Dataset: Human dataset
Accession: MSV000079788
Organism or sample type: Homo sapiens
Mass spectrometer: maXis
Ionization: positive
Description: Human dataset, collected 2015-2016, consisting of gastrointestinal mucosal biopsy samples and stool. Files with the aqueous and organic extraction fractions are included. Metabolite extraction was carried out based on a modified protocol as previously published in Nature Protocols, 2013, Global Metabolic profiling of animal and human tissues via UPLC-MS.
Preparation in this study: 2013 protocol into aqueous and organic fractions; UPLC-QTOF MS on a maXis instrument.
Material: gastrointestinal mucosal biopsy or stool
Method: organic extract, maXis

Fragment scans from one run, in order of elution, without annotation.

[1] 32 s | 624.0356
Very strong (> 60 %) at m/z 622.0298.
Medium (5–25 %) at m/z 540.0052 558.0146.
Weak (≤ 5 %) at m/z 269.9370 331.9549 351.9586 393.9702 413.9747 415.9695 455.9869 475.9925 477.9911 541.0065 624.0328.

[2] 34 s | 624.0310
Very strong (> 60 %) at m/z 622.0293.
Medium (5–25 %) at m/z 477.9882 540.0063.
Weak (≤ 5 %) at m/z 290.9258 331.9537 351.9599 393.9713 413.9773 415.9723 455.9872 475.9938 541.0087 558.0165 624.0319.

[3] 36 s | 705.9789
Very strong (> 60 %) at m/z 602.0195 705.9839.
Strong (25–60 %) at m/z 582.0181 644.0104.
Medium (5–25 %) at m/z 396.9517 456.0034 474.9613 506.7479 556.8370 602.7116 603.0196 622.0303 685.9777 688.0054.

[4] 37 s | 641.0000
Very strong (> 60 %) at m/z 602.0198.
Strong (25–60 %) at m/z 152.0555 195.0601 261.1118 332.9905 355.9550 409.3629 414.9589 454.5486 517.9978 580.7241 603.0243.
Medium (5–25 %) at m/z 455.9924 512.9132.

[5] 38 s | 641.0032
Very strong (> 60 %) at m/z 518.0037 582.0125 602.0212 631.0258.
Strong (25–60 %) at m/z 137.1275 145.0962 311.0092 333.1865 471.0871 508.4470 526.8298 557.9080 561.9800 604.0283.

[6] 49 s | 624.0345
Very strong (> 60 %) at m/z 622.0304.
Medium (5–25 %) at m/z 540.0057.
Weak (≤ 5 %) at m/z 331.9538 351.9607 393.9697 413.9773 415.9724 455.9888 475.9933 477.9884 541.0078 558.0171 624.0322.

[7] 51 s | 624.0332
Very strong (> 60 %) at m/z 622.0306.
Medium (5–25 %) at m/z 477.9892 540.0062.
Weak (≤ 5 %) at m/z 289.9437 331.9532 351.9602 393.9697 413.9765 415.9713 455.9862 475.9928 541.0081 558.0167 624.0334.

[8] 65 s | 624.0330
Very strong (> 60 %) at m/z 622.0302.
Medium (5–25 %) at m/z 477.9883 540.0056 558.0158.
Weak (≤ 5 %) at m/z 331.9533 351.9579 393.9691 413.9764 415.9710 455.9867 457.9820 475.9942 541.0057 624.0351.

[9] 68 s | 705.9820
Very strong (> 60 %) at m/z 602.0230 705.9849.
Medium (5–25 %) at m/z 455.9829 477.9964 518.0022 520.0471 550.1849 582.0142 603.0239 622.0333 644.0094 645.0198 678.0098 685.9765.

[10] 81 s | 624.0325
Very strong (> 60 %) at m/z 622.0294.
Medium (5–25 %) at m/z 477.9880 540.0055.
Weak (≤ 5 %) at m/z 331.9535 351.9594 393.9696 413.9764 415.9715 455.9864 457.9843 475.9930 541.0086 558.0154 624.0337.

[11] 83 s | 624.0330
Very strong (> 60 %) at m/z 622.0299.
Medium (5–25 %) at m/z 477.9881 540.0054.
Weak (≤ 5 %) at m/z 289.9425 331.9531 351.9593 393.9696 413.9763 415.9716 455.9859 475.9929 541.0078 558.0156 624.0349.

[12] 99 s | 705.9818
Very strong (> 60 %) at m/z 602.0227 705.9820.
Medium (5–25 %) at m/z 378.9761 492.6591 518.0020 537.9983 582.0172 603.0278 622.0154 637.9990 644.0124 645.0455 686.9916 688.0005.

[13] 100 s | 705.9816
Very strong (> 60 %) at m/z 602.0205 705.9826.
Strong (25–60 %) at m/z 582.0137.
Medium (5–25 %) at m/z 384.9859 444.6790 518.0095 519.9998 561.9921 583.0456 622.0225 644.0185 658.0044 685.9747 690.0029.

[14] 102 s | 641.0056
Very strong (> 60 %) at m/z 602.0231.
Strong (25–60 %) at m/z 328.9865 582.0154 603.0292.
Medium (5–25 %) at m/z 190.9793 212.9471 270.9406 320.9075 367.0611 520.0010 521.9907 539.9947 600.2021 637.9467.

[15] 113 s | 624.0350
Very strong (> 60 %) at m/z 622.0301.
Medium (5–25 %) at m/z 477.9889 540.0064.
Weak (≤ 5 %) at m/z 289.9416 331.9542 351.9582 393.9702 413.9765 415.9721 455.9879 475.9919 541.0076 558.0151 624.0345.

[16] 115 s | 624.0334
Very strong (> 60 %) at m/z 622.0311.
Medium (5–25 %) at m/z 477.9889 540.0071.
Weak (≤ 5 %) at m/z 289.9447 331.9538 351.9597 393.9702 413.9757 415.9720 455.9877 475.9938 541.0079 558.0170 624.0330.

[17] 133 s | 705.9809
Very strong (> 60 %) at m/z 602.0226 705.9811.
Strong (25–60 %) at m/z 582.0156 603.0260 644.0099.
Medium (5–25 %) at m/z 477.9459 517.9952 540.0062 555.9688 561.3406 562.0045 659.0132 685.9776 686.9827.

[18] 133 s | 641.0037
Very strong (> 60 %) at m/z 602.0253.
Strong (25–60 %) at m/z 125.9884 195.9562 236.9274 352.0310 457.0046 478.9602 511.7107 523.1412 543.7096 582.0083 601.0030 622.0272 637.9709.

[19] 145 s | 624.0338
Very strong (> 60 %) at m/z 622.0303.
Medium (5–25 %) at m/z 540.0057 558.0165.
Weak (≤ 5 %) at m/z 289.9414 331.9535 351.9584 393.9687 413.9747 415.9722 455.9873 475.9933 477.9890 541.0076 624.0349.

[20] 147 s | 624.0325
Very strong (> 60 %) at m/z 622.0296.
Medium (5–25 %) at m/z 477.9888 540.0051.
Weak (≤ 5 %) at m/z 331.9547 351.9592 393.9697 413.9766 415.9705 455.9856 457.9831 475.9930 541.0065 558.0158 624.0321.

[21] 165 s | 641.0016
Very strong (> 60 %) at m/z 602.0247.
Strong (25–60 %) at m/z 136.0602 329.9908 338.1021 447.4868 449.7927 562.0090 582.0217 604.0569 618.9686 638.9808.
Medium (5–25 %) at m/z 298.9777 404.4418 415.9858.

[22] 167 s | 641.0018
Very strong (> 60 %) at m/z 602.0222.
Strong (25–60 %) at m/z 167.9997 226.9765 539.9995.
Medium (5–25 %) at m/z 114.1060 281.9657 344.0082 489.2286 494.9546 509.7096 562.0029 580.2261 604.0370 617.9711.

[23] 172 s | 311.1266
Very strong (> 60 %) at m/z 198.0432 216.0528.
Strong (25–60 %) at m/z 170.0485 188.0586 234.0650.
Medium (5–25 %) at m/z 114.0871 150.0198 152.0378 176.9505 198.0930 199.0470 206.0673 217.0574 285.0919.

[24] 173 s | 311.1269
Very strong (> 60 %) at m/z 198.0432 216.0530.
Strong (25–60 %) at m/z 152.0381 170.0488 188.0588.
Medium (5–25 %) at m/z 114.0917 150.0556 198.0931 199.0462 206.0704 208.1000 217.0548 234.0643 257.0762.

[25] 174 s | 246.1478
Very strong (> 60 %) at m/z 136.0727 151.0746.
Strong (25–60 %) at m/z 142.0698 152.0378 170.0480 188.0585.
Medium (5–25 %) at m/z 114.0914 133.0639 152.0761 160.0800 199.1105 206.0699.
Weak (≤ 5 %) at m/z 96.0819 210.1182.

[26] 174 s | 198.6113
Very strong (> 60 %) at m/z 151.0749 170.0478 188.0609.
Strong (25–60 %) at m/z 152.0392 160.0776 168.0314 186.0207.
Medium (5–25 %) at m/z 114.0913 139.9998 142.0699 143.0063 150.0206 176.9850 185.0358.

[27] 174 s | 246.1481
Very strong (> 60 %) at m/z 151.0746.
Strong (25–60 %) at m/z 136.0734 142.0689 152.0381 160.0797 170.0481 188.0585.
Medium (5–25 %) at m/z 96.0822 114.0900 133.0651 199.1118 206.0681.
Weak (≤ 5 %) at m/z 190.1070 210.1182.

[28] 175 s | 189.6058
Very strong (> 60 %) at m/z 152.0383 170.0477.
Strong (25–60 %) at m/z 151.0751 188.0586.
Medium (5–25 %) at m/z 93.0466 96.9903 97.9708 109.9926 112.1185 117.9495 120.9708 154.0704 166.9076 171.0538.

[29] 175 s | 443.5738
Very strong (> 60 %) at m/z 233.0428 251.0539 283.0938 301.1025.
Strong (25–60 %) at m/z 170.0481 190.0205 215.0309 232.9297 253.0823 281.0990 284.0930 285.0917 300.1083 328.1126.

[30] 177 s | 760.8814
Very strong (> 60 %) at m/z 342.1295.
Strong (25–60 %) at m/z 169.0967 240.1333 241.0847 343.1345 413.1662 431.1754 444.2428 541.2881 545.7969 612.3390 644.0093.
Medium (5–25 %) at m/z 414.1671 426.2348.

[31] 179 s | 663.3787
Very strong (> 60 %) at m/z 230.0756 663.3778.
Strong (25–60 %) at m/z 456.2884.
Medium (5–25 %) at m/z 101.0719 129.1004 185.0527 186.0859 202.0799 230.1510 271.1791 298.1398 343.1568 439.2629 602.0280.

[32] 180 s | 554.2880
Very strong (> 60 %) at m/z 157.1337 185.1274 256.1634.
Strong (25–60 %) at m/z 115.0901 136.0744 143.0801 276.1554 336.1201 407.1527 460.1852.
Medium (5–25 %) at m/z 129.0996 147.1142 279.0955 375.2245.

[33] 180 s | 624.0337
Very strong (> 60 %) at m/z 622.0303.
Medium (5–25 %) at m/z 477.9893 540.0062.
Weak (≤ 5 %) at m/z 289.9444 331.9529 351.9587 393.9704 413.9778 415.9735 455.9879 475.9943 541.0076 558.0164 624.0328.

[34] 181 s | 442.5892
Very strong (> 60 %) at m/z 129.1015 169.0985 230.1506 344.1931.
Strong (25–60 %) at m/z 130.0867 136.0733 141.1004 143.1181 181.0621 189.0863 217.0834 242.1121 280.1275 440.2658.

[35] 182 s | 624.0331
Very strong (> 60 %) at m/z 622.0307.
Medium (5–25 %) at m/z 540.0065.
Weak (≤ 5 %) at m/z 331.9532 351.9608 353.9551 393.9701 413.9777 415.9731 455.9870 475.9952 477.9887 541.0074 558.0151 624.0333.

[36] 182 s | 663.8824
Very strong (> 60 %) at m/z 663.8840.
Strong (25–60 %) at m/z 129.1021 212.1446 230.0752 248.1584 252.1021 443.7778 637.3571.
Medium (5–25 %) at m/z 147.1136 169.0941 186.1257 230.1491 242.1131 287.1650.

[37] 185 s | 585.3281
Very strong (> 60 %) at m/z 230.0744.
Strong (25–60 %) at m/z 129.1015 169.0965 185.0546 186.0849 202.0806 230.1491 300.1880.
Medium (5–25 %) at m/z 168.0796 195.0369 213.0490 231.0760 343.1534 428.2803.

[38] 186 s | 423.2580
Very strong (> 60 %) at m/z 147.1130 173.1288 201.1245 272.1588.
Strong (25–60 %) at m/z 129.0998 130.0852 145.0589 157.1327 185.1283 256.1678 260.1933 273.1644 343.1946 361.1947.

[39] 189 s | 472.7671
Very strong (> 60 %) at m/z 428.2610.
Strong (25–60 %) at m/z 143.1156 169.1322 175.1172 242.1470 411.2320.
Medium (5–25 %) at m/z 101.0706 120.0824 171.1123 197.1268 231.1137 232.1411 248.1353 331.2065.

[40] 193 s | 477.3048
Very strong (> 60 %) at m/z 199.1813 284.1240.
Strong (25–60 %) at m/z 155.0789 218.1486 227.1744 300.1582 397.2091.
Medium (5–25 %) at m/z 127.0869 147.1152 256.1278 285.1242 331.2324 369.2115 468.2502.

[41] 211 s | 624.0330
Very strong (> 60 %) at m/z 622.0309.
Medium (5–25 %) at m/z 477.9894 540.0059 558.0171.
Weak (≤ 5 %) at m/z 331.9545 351.9597 393.9700 413.9769 415.9725 455.9880 457.9856 475.9928 541.0078 624.0331.

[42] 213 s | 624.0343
Very strong (> 60 %) at m/z 622.0303.
Medium (5–25 %) at m/z 477.9883 540.0061 558.0167.
Weak (≤ 5 %) at m/z 331.9537 351.9595 393.9687 413.9760 415.9730 455.9876 457.9881 475.9938 541.0091 624.0342.

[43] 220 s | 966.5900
Very strong (> 60 %) at m/z 296.1939.
Strong (25–60 %) at m/z 173.1257 244.1656 966.5933.
Medium (5–25 %) at m/z 286.1778 314.1974 470.3329 527.3030 627.3492 708.4055 726.4128 737.4221 849.5219 963.6118.

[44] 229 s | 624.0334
Very strong (> 60 %) at m/z 622.0303.
Medium (5–25 %) at m/z 477.9881 540.0067.
Weak (≤ 5 %) at m/z 291.9366 331.9529 351.9589 393.9695 413.9773 415.9712 455.9879 475.9936 541.0106 558.0184 624.0328.

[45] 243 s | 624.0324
Very strong (> 60 %) at m/z 622.0292.
Medium (5–25 %) at m/z 477.9886 540.0050 558.0154.
Weak (≤ 5 %) at m/z 289.9425 331.9522 351.9584 393.9693 413.9746 415.9713 455.9862 475.9921 541.0080 624.0316.

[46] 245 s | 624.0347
Very strong (> 60 %) at m/z 622.0298.
Medium (5–25 %) at m/z 477.9890 540.0061.
Weak (≤ 5 %) at m/z 289.9414 331.9546 351.9608 393.9706 413.9767 415.9730 455.9857 475.9940 541.0081 558.0150 624.0336.

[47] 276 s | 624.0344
Very strong (> 60 %) at m/z 622.0298.
Medium (5–25 %) at m/z 477.9891 540.0060 558.0164.
Weak (≤ 5 %) at m/z 289.9432 331.9538 351.9573 393.9699 413.9756 415.9716 455.9872 475.9916 541.0078 624.0334.

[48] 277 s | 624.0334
Very strong (> 60 %) at m/z 622.0300.
Medium (5–25 %) at m/z 477.9893 540.0065.
Weak (≤ 5 %) at m/z 289.9432 331.9532 351.9597 393.9694 413.9760 415.9740 455.9874 475.9932 541.0101 558.0161 624.0344.

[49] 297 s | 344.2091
Very strong (> 60 %) at m/z 344.2105.
Medium (5–25 %) at m/z 112.9902 149.0517 246.9685 248.9240 260.1249 270.9496 272.8628 277.8827 302.1855 314.1678 328.1769 329.1872.
Weak (≤ 5 %) at m/z 270.1182.

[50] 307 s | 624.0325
Very strong (> 60 %) at m/z 622.0303.
Medium (5–25 %) at m/z 477.9889 540.0062.
Weak (≤ 5 %) at m/z 289.9432 331.9519 351.9607 393.9687 413.9753 415.9713 455.9879 475.9925 541.0107 558.0172 624.0342.

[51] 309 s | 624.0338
Very strong (> 60 %) at m/z 622.0296.
Medium (5–25 %) at m/z 477.9872 540.0058.
Weak (≤ 5 %) at m/z 331.9519 351.9581 393.9701 413.9768 415.9719 455.9840 457.9827 475.9941 541.0097 558.0156 624.0347.

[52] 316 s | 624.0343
Very strong (> 60 %) at m/z 622.0294.
Medium (5–25 %) at m/z 477.9884 540.0062 558.0167.
Weak (≤ 5 %) at m/z 289.9426 331.9529 351.9598 393.9690 413.9754 415.9739 455.9858 475.9934 541.0064 624.0333.

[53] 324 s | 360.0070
Very strong (> 60 %) at m/z 358.2280.
Medium (5–25 %) at m/z 148.0526 171.0293 228.9783 237.1376 251.9258 288.9864 294.0050 294.8484 311.9296 313.1870 334.9265 342.1958 343.1996.

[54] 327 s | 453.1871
Very strong (> 60 %) at m/z 453.1840.
Medium (5–25 %) at m/z 121.0320 133.0611 195.1156 203.0224 213.0338 250.8938 274.1175 285.0750 295.1901 319.1146 329.0725 342.9307 343.0155.

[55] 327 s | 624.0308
Very strong (> 60 %) at m/z 622.0294.
Medium (5–25 %) at m/z 477.9878 540.0048 558.0154.
Weak (≤ 5 %) at m/z 290.9244 331.9525 351.9582 393.9698 413.9762 415.9721 455.9862 475.9932 541.0070 624.0312.

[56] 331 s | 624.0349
Very strong (> 60 %) at m/z 622.0297.
Medium (5–25 %) at m/z 477.9877 540.0059 558.0164.
Weak (≤ 5 %) at m/z 289.9424 331.9539 351.9599 393.9688 413.9747 415.9714 455.9857 475.9943 541.0067 624.0355.

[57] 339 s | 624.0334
Very strong (> 60 %) at m/z 622.0299.
Medium (5–25 %) at m/z 477.9879 540.0054.
Weak (≤ 5 %) at m/z 331.9530 351.9583 393.9705 413.9773 415.9738 455.9861 457.9887 475.9926 541.0066 558.0160 624.0344.

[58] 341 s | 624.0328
Very strong (> 60 %) at m/z 622.0292.
Medium (5–25 %) at m/z 477.9877 540.0058 558.0151.
Weak (≤ 5 %) at m/z 289.9419 331.9545 351.9591 393.9692 413.9744 415.9707 455.9863 475.9928 541.0066 624.0325.

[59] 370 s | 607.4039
Very strong (> 60 %) at m/z 607.4000.
Medium (5–25 %) at m/z 188.9143 232.9286 253.1441 281.0309 292.9315 347.0627 378.8486 386.8821 393.3325 406.9913 416.8184 468.0520 504.2608.

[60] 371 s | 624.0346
Very strong (> 60 %) at m/z 622.0305.
Medium (5–25 %) at m/z 477.9899 540.0060.
Weak (≤ 5 %) at m/z 331.9539 351.9597 353.9538 393.9692 413.9772 415.9719 455.9886 475.9944 541.0106 558.0170 624.0329.
